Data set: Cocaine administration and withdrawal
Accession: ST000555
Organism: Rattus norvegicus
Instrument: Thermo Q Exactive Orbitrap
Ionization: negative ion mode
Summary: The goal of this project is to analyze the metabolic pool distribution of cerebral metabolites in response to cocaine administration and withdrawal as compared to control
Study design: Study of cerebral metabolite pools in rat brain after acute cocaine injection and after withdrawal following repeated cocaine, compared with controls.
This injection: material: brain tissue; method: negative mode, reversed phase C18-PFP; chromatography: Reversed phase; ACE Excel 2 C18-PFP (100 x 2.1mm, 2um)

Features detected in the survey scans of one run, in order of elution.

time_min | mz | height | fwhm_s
0.65 | 804.7 | 2.0e4 | 4
0.65 | 296.0 | 2.0e4 | 4
0.65 | 917.1 | 2.0e4 | 4
0.65 | 790.8 | 2.0e4 | 6
0.65 | 681.7 | 2.0e4 | 3
0.65 | 652.1 | 1.9e4 | 4
0.65 | 371.0 | 1.9e4 | 4
0.65 | 766.9 | 1.9e4 | 5
0.65 | 508.0 | 1.9e4 | 4
0.65 | 539.9 | 1.9e4 | 3
0.65 | 429.2 | 1.9e4 | 5
0.65 | 445.8 | 1.9e4 | 3
0.65 | 498.8 | 1.8e4 | 2
0.65 | 339.0 | 1.8e4 | 6
0.65 | 728.2 | 1.8e4 | 3
0.65 | 937.1 | 1.7e4 | 3
0.65 | 662.8 | 1.7e4 | 3
0.65 | 744.0 | 1.7e4 | 3
0.65 | 923.9 | 1.7e4 | 3
0.65 | 756.0 | 1.7e4 | 4
0.65 | 741.0 | 1.6e4 | 3
0.65 | 637.9 | 1.6e4 | 4
0.65 | 674.9 | 1.6e4 | 5
0.65 | 640.9 | 1.5e4 | 4
0.65 | 407.0 | 1.5e4 | 4
0.65 | 491.9 | 1.5e4 | 4
0.65 | 523.1 | 1.5e4 | 7
0.65 | 545.0 | 1.5e4 | 3
0.65 | 802.9 | 1.4e4 | 3
0.65 | 952.8 | 1.2e4 | 4
0.65 | 668.8 | 1.2e4 | 4
0.65 | 795.1 | 1.2e4 | 4
0.65 | 747.1 | 1.2e4 | 7
0.65 | 416.0 | 3.8e4 | 3
0.65 | 351.9 | 3.7e4 | 2
0.65 | 868.8 | 3.5e4 | 4
0.65 | 942.1 | 3.4e4 | 4
0.65 | 498.0 | 3.2e4 | 3
0.65 | 400.1 | 3.1e4 | 3
0.65 | 481.9 | 3.0e4 | 3
